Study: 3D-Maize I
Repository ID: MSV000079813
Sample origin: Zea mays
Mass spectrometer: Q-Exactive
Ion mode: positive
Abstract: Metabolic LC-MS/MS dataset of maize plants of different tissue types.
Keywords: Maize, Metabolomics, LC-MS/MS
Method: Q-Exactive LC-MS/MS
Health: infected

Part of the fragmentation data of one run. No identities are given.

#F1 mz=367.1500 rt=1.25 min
5-25%:
243.1168, 189.0688, 245.0963, 281.0973, 179.0369, 229.1007, 182.0831, 272.1139, 177.0569, 257.0928, 174.0574, 145.0306, 289.1228, 305.1159, 259.1115, 258.0994
25-100%:
271.1077, 335.1230, 287.1028, 299.1080, 317.1188, 146.0622

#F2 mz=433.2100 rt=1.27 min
0-5%:
135.0453, 272.1167, 174.0861, 179.0723, 127.0768, 129.0559, 209.1194, 149.0974, 218.1141
5-25%:
173.0812, 219.1049, 217.1071, 191.1096, 156.0737, 111.0446, 389.1799, 83.0506, 193.0892, 177.0931
25-100%:
155.0703, 433.2070, 237.1122

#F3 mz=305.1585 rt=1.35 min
0-5%:
85.0294, 132.9821, 163.0403, 226.8962, 169.0033, 211.0903, 221.0017, 129.0325
5-25%:
150.9935, 142.0882, 184.0995, 139.0405, 264.9908, 283.0019
25-100%:
305.1573

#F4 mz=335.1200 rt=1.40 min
5-25%:
317.1182, 299.1070, 211.0669, 287.1042, 259.1100, 229.0999, 245.0941, 207.9793, 268.7632, 330.8678, 203.8617, 94.0289
25-100%:
271.1071, 88.0771, 243.1161, 290.1054

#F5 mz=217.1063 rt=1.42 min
5-25%:
83.0505, 129.0562, 116.9873, 144.0825, 172.9450, 190.9565, 87.0454, 158.0832, 177.0094, 158.0310, 98.9766, 124.0771, 197.0429, 195.9460
25-100%:
155.0703, 217.1059, 194.9436, 111.0445, 173.0815, 157.0261, 101.0613, 178.0500

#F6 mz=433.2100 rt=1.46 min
0-5%:
209.1188, 127.0765
5-25%:
173.0809, 83.0506, 193.0859, 217.1071, 177.0937, 179.0728, 111.0443, 156.0737, 389.1819, 135.0460, 149.0983, 85.0298, 153.0564, 167.0726, 129.0563
25-100%:
155.0703, 237.1121, 433.2073, 219.1050, 191.1066

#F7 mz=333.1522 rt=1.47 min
0-5%:
281.0958, 317.1186, 287.1067, 245.0963, 229.1000, 257.0951, 87.0452, 289.1214, 303.1431, 171.1008, 78.9471, 263.9641, 246.9024, 103.9866
5-25%:
243.1172, 299.1066
25-100%:
333.1518, 271.1125

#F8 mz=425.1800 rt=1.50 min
0-5%:
409.1904, 86.9820, 335.7158, 94.9657, 102.0030, 110.9513
25-100%:
425.1790

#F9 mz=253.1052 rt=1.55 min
0-5%:
83.0503, 194.0804, 135.0452, 88.0486, 232.9300, 253.1083, 250.9408, 153.0559, 103.0768, 177.0099, 158.9988, 230.9834, 79.0552, 121.1024
5-25%:
186.1126, 101.0612, 194.1180, 213.9261, 173.1024, 191.1100
25-100%:
172.0968, 87.0447

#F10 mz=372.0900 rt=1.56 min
0-5%:
127.0406, 194.0832, 327.2069, 109.0294, 177.0570, 85.0296
5-25%:
136.0395, 182.0476, 212.0953, 89.0603, 201.0375, 133.0878, 148.0493, 165.0400, 166.0886, 195.1384, 203.0557, 119.0499
25-100%:
164.0365, 147.0441, 163.0391

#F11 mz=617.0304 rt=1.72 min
5-25%:
177.0074, 221.0001, 283.0016, 209.0003, 164.0448, 149.0142, 158.9986, 131.0035, 456.0096, 273.0317, 247.0145, 202.9890, 169.0037, 322.9966, 190.9881, 100.9924
25-100%:
163.0390, 454.9980, 237.0067, 264.9861, 255.0171, 150.9914

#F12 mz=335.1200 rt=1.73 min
5-25%:
229.0973, 131.9669, 317.1151, 210.0578, 272.1133, 281.0928, 292.0311, 159.1037, 181.0566, 304.1505, 85.0662, 257.0964, 182.0835
25-100%:
271.1076, 211.0649, 290.1023, 303.1418, 245.0918, 287.1027, 175.0892, 243.1170, 299.1028
